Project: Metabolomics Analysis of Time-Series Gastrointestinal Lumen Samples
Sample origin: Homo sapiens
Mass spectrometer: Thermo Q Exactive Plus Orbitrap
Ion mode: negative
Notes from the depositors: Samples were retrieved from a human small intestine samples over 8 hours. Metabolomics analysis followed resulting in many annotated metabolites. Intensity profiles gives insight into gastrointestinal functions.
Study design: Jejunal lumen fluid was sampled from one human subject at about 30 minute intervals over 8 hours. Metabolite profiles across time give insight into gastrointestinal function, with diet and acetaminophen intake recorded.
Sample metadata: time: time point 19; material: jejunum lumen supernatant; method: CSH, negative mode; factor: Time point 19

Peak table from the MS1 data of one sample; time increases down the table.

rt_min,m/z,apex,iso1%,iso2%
11.56,480.988,1.9e5,-,-
11.56,304.209,1.5e5,-,-
11.56,209.066,6.1e4,-,-
11.57,135.034,2.2e5,-,-
11.57,494.919,1.6e5,-,-
11.57,238.968,7.3e4,-,-
11.57,217.038,7.0e4,-,-
11.58,463.011,3.9e5,-,-
11.58,141.047,3.2e5,-,-
11.58,388.029,3.1e5,-,-
11.58,266.962,1.8e5,-,-
11.58,434.980,1.5e5,-,-
11.58,470.267,8.0e4,-,-
11.58,1001.806,7.8e4,-,-
11.58,306.955,7.6e4,-,-
11.58,215.081,7.3e4,-,-
11.58,129.054,7.1e4,-,-
11.58,372.274,6.7e4,-,-
11.58,404.896,6.1e4,-,-
11.59,212.099,2.1e5,-,-
11.59,118.968,1.9e5,-,-
11.59,509.020,8.3e4,-,-
11.59,129.974,7.4e4,-,-
11.59,212.055,3.8e5,-,-
11.59,545.014,7.2e4,-,-
11.59,382.011,6.8e4,-,-
11.61,176.982,2.0e5,-,-
11.61,213.020,1.6e5,-,-
11.61,294.178,7.0e4,-,-
11.61,391.146,6.0e4,-,-
11.62,551.031,2.6e5,-,-
11.62,263.012,2.5e5,-,-
11.62,192.957,1.9e5,-,-
11.62,331.035,1.6e5,-,-
11.62,302.088,1.6e5,-,-
11.62,336.909,1.4e5,-,-
11.62,141.025,1.2e5,-,-
11.62,320.970,1.0e5,-,-
11.62,211.226,2.2e5,-,-
11.62,316.984,1.9e5,-,-
11.62,278.938,7.7e4,-,-
11.62,494.968,7.4e4,-,-
11.63,511.016,1.8e5,-,-
11.63,245.067,7.4e4,-,-
11.64,374.013,2.1e5,-,-
11.64,486.899,7.2e4,-,-
11.64,143.070,5.7e4,-,-
11.65,141.009,2.7e5,-,-
11.65,224.022,2.6e5,-,-
11.65,579.004,1.4e5,-,-
11.66,137.026,2.4e5,-,-
11.66,213.132,1.4e5,-,-
11.66,605.003,1.4e5,-,-
11.66,537.015,3.0e5,-,-
11.66,619.019,1.2e5,-,-
11.66,564.988,8.9e4,-,-
11.66,233.923,7.4e4,-,-
11.66,262.926,5.8e4,-,-
11.67,212.052,1.9e5,-,-
11.67,292.010,1.7e5,-,-
11.67,116.927,1.5e5,-,-
11.68,348.965,3.6e5,-,-
11.68,387.062,2.8e5,-,-
11.68,933.725,2.7e5,76,-
11.68,523.000,2.6e5,-,-
11.68,497.001,2.4e5,-,-
11.68,347.010,2.2e5,-,-
11.68,444.984,2.1e5,-,-
11.68,456.016,1.5e5,-,-
11.68,409.290,1.3e5,-,-
11.68,138.018,8.8e4,-,-
11.68,332.270,7.0e4,-,-
11.68,334.106,6.1e4,-,-
11.68,125.042,6.0e4,-,-
11.68,481.329,4.7e5,43,49
11.68,325.183,3.1e5,-,-
11.68,439.283,2.5e5,-,-
11.68,181.008,2.0e5,-,-
11.68,196.024,1.8e5,-,-
11.68,430.968,1.7e5,-,-
11.68,429.013,1.7e5,-,-
11.68,409.243,1.6e5,-,-
11.68,414.997,1.5e5,-,-
11.68,508.374,7.7e4,-,-
11.68,466.971,7.7e4,-,-
11.69,416.953,7.5e4,-,-
11.70,427.017,3.6e5,-,-
11.70,332.995,1.7e5,-,-
11.70,212.101,1.7e5,-,-
11.70,198.974,1.2e5,-,-
11.70,384.970,8.7e4,-,-
11.71,155.946,1.4e5,-,-
11.71,434.980,8.9e4,-,-
11.71,307.027,7.7e4,-,-
11.71,400.981,6.9e4,-,-
11.72,497.001,2.4e5,-,-
11.72,320.970,8.9e4,-,-
11.72,212.096,2.8e5,-,-
11.72,160.972,6.2e4,-,-
11.72,941.784,6.1e4,-,-
11.72,273.978,5.9e4,-,-
11.73,334.949,1.9e5,-,-
11.73,137.026,1.7e5,-,-
11.73,404.950,1.4e5,-,-
11.73,142.022,8.7e4,-,-
11.74,368.246,4.3e5,-,-
11.74,379.267,4.2e5,14,-
11.74,508.374,2.6e5,-,-
11.74,300.125,2.6e5,-,-
11.74,389.290,1.8e5,-,-
11.74,394.262,1.6e5,-,-
11.74,522.951,1.3e5,-,-
11.74,350.962,7.1e4,-,-
11.74,333.262,5.9e4,-,-
11.74,558.327,5.8e4,-,-
11.75,420.321,4.0e5,-,-
11.75,344.134,3.4e5,-,-
11.75,272.095,1.9e5,-,-
11.75,445.353,1.8e5,-,-
11.75,672.414,9.9e4,-,-
11.75,235.979,8.5e4,-,-
11.75,493.357,5.7e4,-,-
11.75,135.034,2.9e5,-,-
11.75,778.593,1.7e5,-,-
11.75,360.147,1.7e5,-,-
11.76,465.324,4.2e5,-,-
11.76,240.105,2.4e5,-,-
11.76,417.304,6.9e4,-,-
11.77,227.201,2.4e5,-,-
11.77,239.125,1.6e5,-,-
11.77,188.970,1.0e5,-,-
11.77,126.344,7.0e4,-,-
11.78,426.981,3.9e5,-,-
11.78,359.152,3.7e5,-,-
11.78,201.024,2.4e5,-,-
11.78,136.990,2.2e5,-,-
11.78,357.283,2.1e5,-,-
11.78,186.038,1.6e5,-,-
11.78,174.112,7.1e4,-,-
11.78,262.975,2.9e5,-,-
11.78,194.987,2.4e5,-,-
11.79,145.086,8.5e4,-,-
11.80,356.280,2.7e5,-,-
11.80,209.066,1.8e5,-,-
11.80,220.995,1.8e5,-,-
11.80,412.966,1.5e5,-,-
11.80,425.337,8.2e4,-,-
11.80,185.154,6.2e4,-,-
11.81,269.088,4.5e5,-,-
11.81,352.212,2.0e5,-,-
11.81,233.154,1.9e5,-,-
11.81,304.212,1.8e5,-,-
11.81,403.305,1.6e5,-,-
11.81,409.306,1.0e5,-,-
11.81,255.072,9.2e4,-,-
11.81,577.413,4.8e5,47,-
11.81,141.045,4.2e5,-,-
11.81,126.091,4.2e5,-,-
11.81,619.460,4.1e5,-,-
11.81,274.180,3.5e5,-,-
11.81,256.082,3.1e5,-,-
11.81,383.174,3.0e5,-,-
11.81,225.110,2.7e5,-,-
11.81,221.154,1.6e5,-,-
11.82,372.274,2.7e5,-,-
11.82,199.169,2.1e5,-,-
11.82,330.963,1.9e5,-,-
11.82,341.127,1.8e5,-,-
11.82,277.027,1.8e5,-,-
11.82,287.197,1.7e5,-,-
11.82,466.327,9.5e4,-,-
11.82,143.070,8.3e4,-,-
11.83,146.023,1.6e5,-,-
11.83,290.175,1.0e5,-,-
11.83,231.978,9.7e4,-,-
11.83,144.110,8.9e4,-,-
11.83,239.126,8.0e4,-,-
11.84,316.977,9.8e4,-,-
11.84,287.114,5.9e4,-,-
11.84,140.986,3.2e5,-,-
11.84,363.256,2.7e5,-,-
11.84,344.929,1.5e5,-,-
11.84,132.055,9.5e4,-,-
11.85,332.269,1.6e5,-,-
11.85,440.948,1.5e5,-,-
11.85,396.930,9.4e4,-,-
11.85,373.313,7.9e4,-,-
11.86,418.966,1.6e5,-,-
11.86,183.032,9.7e4,-,-
11.86,346.065,9.4e4,-,-
11.86,409.244,9.1e4,-,-
11.86,125.042,8.1e4,-,-
11.86,156.980,8.1e4,-,-
11.87,115.919,1.7e5,-,-
11.87,508.935,8.0e4,-,-
11.87,262.926,5.9e4,-,-
11.88,262.020,1.8e5,-,-
11.88,265.147,7.7e4,-,-
11.88,470.031,6.6e4,-,-
11.88,185.117,6.2e4,-,-
